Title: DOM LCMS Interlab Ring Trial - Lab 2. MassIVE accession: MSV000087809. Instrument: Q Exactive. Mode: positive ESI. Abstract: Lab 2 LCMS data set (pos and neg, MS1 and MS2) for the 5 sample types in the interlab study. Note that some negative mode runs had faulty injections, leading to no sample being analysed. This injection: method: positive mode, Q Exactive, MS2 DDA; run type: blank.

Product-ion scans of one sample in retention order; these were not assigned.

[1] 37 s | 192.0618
(100.0246 10.9);(105.0035 6.7);(110.0087 5.3);(118.0350 6.4);(128.0192 100.0);
(146.0298 32.0);(151.0352 5.7)

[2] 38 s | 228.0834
(118.0351 7.3);(128.0191 7.3);(136.0455 8.4);(146.0299 100.0);(159.0615 7.6);
(163.9404 4.1);(163.9648 4.8);(164.0404 43.7);(177.0719 6.5);(181.9508 5.1);
(187.0564 33.0);(205.0679 6.2)

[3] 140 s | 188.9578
(106.9049 100.0);(147.9312 48.0);(165.9417 38.1);(166.0284 9.1)

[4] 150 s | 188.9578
(106.9049 100.0);(147.9311 50.2);(165.9417 38.7);(166.0286 6.5)

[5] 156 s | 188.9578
(106.9049 100.0);(147.9312 43.7);(165.9417 33.8);(166.0286 5.0);(188.9576 4.1)

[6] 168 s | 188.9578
(106.9049 100.0);(147.9312 49.0);(165.9417 38.2);(166.0286 4.0)

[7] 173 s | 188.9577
(106.9049 100.0);(147.9311 47.9);(165.9417 37.8);(166.0289 4.3);(188.9575 4.9)

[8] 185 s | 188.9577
(106.9048 100.0);(147.9311 48.8);(165.9416 39.4);(188.9574 4.8)

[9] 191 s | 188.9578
(106.9049 100.0);(147.9311 46.2);(165.9417 40.2);(188.9576 5.4)

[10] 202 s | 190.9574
(59.0493 7.8);(108.9045 100.0);(149.9308 46.1);(167.9413 38.2);(190.9569 5.0)

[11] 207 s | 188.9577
(106.9048 100.0);(147.9311 47.3);(165.9416 38.8);(188.9575 5.2)

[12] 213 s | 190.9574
(59.0494 4.2);(108.9045 100.0);(149.9308 43.5);(167.9413 36.2);(190.9571 5.0)

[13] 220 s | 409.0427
(106.9049 21.0);(174.0657 6.3);(175.0740 7.4);(280.9720 18.4);(281.9792 35.3);
(296.0314 8.1);(322.0121 9.0);(324.0255 18.5);(324.9610 4.4);(325.9692 12.9);
(342.0352 6.2);(368.0159 100.0);(386.0264 62.9);(409.0416 17.7)

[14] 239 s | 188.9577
(106.9048 100.0);(147.9311 48.1);(165.9416 38.3);(188.9576 7.6)

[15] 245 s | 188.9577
(106.9049 100.0);(147.9311 46.6);(165.9417 38.6);(188.9575 6.7)

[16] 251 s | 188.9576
(106.9049 100.0);(147.9312 47.1);(165.9417 37.9);(188.9576 8.0)

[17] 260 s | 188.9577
(106.9048 100.0);(147.9311 46.7);(165.9416 38.2);(188.9574 7.4)

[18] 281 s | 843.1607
(108.0446 10.7);(156.0113 31.9);(167.0706 12.2);(235.0536 39.4);(267.0789 19.5);
(390.0581 4.4);(422.0836 100.0);(522.9189 4.5)

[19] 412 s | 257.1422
(93.0285 3.6);(200.0760 43.9);(201.0797 76.7);(257.1423 100.0)

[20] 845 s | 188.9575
(106.9048 100.0);(147.9310 44.4);(165.9416 35.9);(188.9576 10.2)

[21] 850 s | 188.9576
(106.9048 100.0);(147.9311 42.8);(165.9416 36.1);(188.9575 6.7)
